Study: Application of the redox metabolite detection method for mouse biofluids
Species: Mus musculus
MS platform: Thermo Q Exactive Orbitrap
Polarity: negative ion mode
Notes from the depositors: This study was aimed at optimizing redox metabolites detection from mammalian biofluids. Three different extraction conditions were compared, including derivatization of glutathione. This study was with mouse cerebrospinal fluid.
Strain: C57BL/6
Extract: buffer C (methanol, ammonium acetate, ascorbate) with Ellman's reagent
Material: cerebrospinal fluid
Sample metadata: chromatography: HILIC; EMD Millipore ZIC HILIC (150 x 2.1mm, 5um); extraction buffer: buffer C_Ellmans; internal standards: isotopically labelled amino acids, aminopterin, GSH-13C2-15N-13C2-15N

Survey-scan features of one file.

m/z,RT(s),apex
229.977,1024,2.7e5
94.981,1024,1.8e6
143.108,1025,4.6e5
135.030,1025,3.9e5
89.025,1025,3.7e5
115.077,1025,2.8e5
129.020,1025,2.6e5
128.036,1025,2.6e5
121.030,1025,2.6e5
117.019,1025,2.1e5
91.022,1027,7.3e5
426.957,1028,1.1e5
257.982,1030,1.4e5
396.972,1030,1.1e5
94.981,1031,1.8e6
135.971,1031,4.6e5
172.971,1031,1.1e5
90.972,1033,2.0e5
365.994,1042,2.0e5
172.958,1044,4.0e5
94.981,1045,1.7e6
154.960,1047,1.1e5
94.981,1048,1.7e6
129.020,1051,2.5e5
91.022,1053,6.6e5
143.108,1054,4.3e5
94.993,1054,2.9e5
91.022,1060,6.7e5
89.025,1060,2.9e5
135.030,1062,2.9e5
94.993,1068,3.0e5
328.926,1068,1.7e5
91.022,1069,7.0e5
143.108,1069,4.4e5
135.030,1069,3.0e5
94.981,1071,1.6e6
89.025,1071,3.1e5
115.077,1072,2.5e5
94.981,1078,1.7e6
250.948,1078,1.9e5
135.971,1081,3.3e5
128.036,1081,2.0e5
143.108,1084,4.3e5
172.971,1086,1.3e5
94.993,1089,3.1e5
91.022,1090,6.9e5
115.077,1090,2.8e5
90.972,1090,2.0e5
332.063,1093,1.1e5
94.993,1099,3.4e5
129.020,1099,2.2e5
154.948,1099,1.1e5
91.022,1104,6.3e5
254.920,1104,1.3e5
117.020,1110,1.8e5
91.022,1116,6.6e5
306.986,1117,2.9e5
257.982,1117,1.6e5
416.948,1117,1.2e5
135.971,1120,4.2e5
143.108,1125,4.2e5
128.036,1127,2.0e5
91.022,1130,6.7e5
115.077,1130,2.5e5
129.020,1130,2.2e5
94.993,1131,3.5e5
121.030,1131,2.3e5
135.971,1134,2.9e5
91.022,1136,6.5e5
80.965,1137,1.4e5
100.986,1140,3.7e5
94.993,1143,3.4e5
91.022,1145,6.2e5
140.978,1145,2.9e5
135.030,1146,3.6e5
91.022,1152,6.5e5
144.976,1158,3.4e5
91.022,1161,6.4e5
802.742,1161,1.5e5
91.022,1166,6.8e5
791.747,1166,3.0e5
754.089,1166,1.2e5
96.988,1172,5.0e5
771.751,1172,3.0e5
652.793,1172,1.3e5
559.818,1173,3.3e5
80.012,1173,2.2e5
336.901,1173,1.2e5
685.781,1174,3.4e5
144.976,1175,5.6e5
930.697,1175,5.0e5
838.065,1175,1.7e5
950.695,1175,1.3e5
632.797,1176,3.7e5
121.030,1176,2.3e5
189.943,1176,2.1e5
277.925,1176,1.3e5
718.767,1178,6.0e5
115.077,1178,3.0e5
272.922,1178,2.3e5
895.376,1178,1.3e5
207.954,1178,1.3e5
347.887,1179,1.4e6
824.732,1179,8.6e5
91.022,1179,7.5e5
738.763,1179,3.1e5
844.730,1179,2.3e5
860.055,1179,1.6e5
348.389,1179,1.5e5
401.371,1179,1.4e5
184.969,1181,2.1e6
440.862,1181,2.0e6
268.925,1181,1.4e6
367.883,1181,1.3e6
166.958,1181,1.2e6
506.834,1181,1.1e6
546.826,1181,8.4e5
144.976,1181,6.0e5
665.783,1181,3.7e5
877.716,1181,2.2e5
908.708,1181,1.8e5
163.964,1181,1.1e5
190.944,1181,1.1e5
312.915,1182,1.7e6
612.801,1182,1.1e6
96.989,1182,5.4e5
873.385,1182,1.6e5
246.943,1182,1.6e5
171.961,1182,1.6e5
253.928,1184,1.1e5
897.712,1185,2.1e5
767.421,1185,1.3e5
368.385,1185,1.2e5
441.866,1185,1.1e5
579.813,1187,1.5e5
143.108,1187,4.4e5
122.971,1187,1.9e5
410.962,1188,1.5e5
453.852,1188,1.3e5
789.411,1190,1.6e5
200.958,1190,1.1e5
115.077,1191,2.7e5
94.982,1196,1.4e6
94.994,1196,2.7e5
94.994,1203,3.1e5
116.960,1205,2.4e5
408.858,1206,1.5e5
355.875,1206,1.1e5
628.776,1208,1.1e5
94.993,1209,3.2e5
416.844,1209,2.9e5
310.879,1209,2.8e5
350.872,1209,2.2e5
456.837,1209,1.6e5
522.809,1209,1.1e5
94.981,1212,1.4e6
244.907,1212,3.5e5
147.031,1212,1.5e5
116.960,1214,6.6e5
89.025,1216,2.9e5
432.818,1216,1.4e5
326.853,1217,1.9e5
80.965,1217,1.1e5
366.846,1219,1.6e5
135.972,1220,2.0e5
91.022,1222,6.3e5
121.030,1222,2.1e5
117.020,1222,1.6e5
94.981,1223,1.4e6
143.108,1223,4.1e5
72.970,1223,2.6e5
260.880,1223,2.4e5
156.952,1223,1.1e5
138.942,1225,2.0e5
116.960,1228,1.1e6
220.888,1232,4.6e5
94.993,1232,3.6e5
121.030,1232,2.1e5
116.960,1234,1.2e6
91.022,1234,7.0e5
72.970,1234,3.3e5
160.950,1234,2.9e5
89.024,1234,2.9e5
115.077,1234,2.5e5
276.854,1235,2.1e5
342.826,1235,1.5e5
95.986,1235,1.1e5
94.993,1240,3.6e5
236.861,1240,2.3e5
121.030,1240,2.1e5
129.019,1240,1.6e5
358.800,1240,1.0e5
257.981,1256,2.5e6
91.022,1256,6.8e5
259.984,1256,5.7e5
364.991,1256,5.4e5
260.993,1256,3.3e5
276.987,1256,1.9e5
350.976,1256,1.7e5
426.937,1259,3.7e5
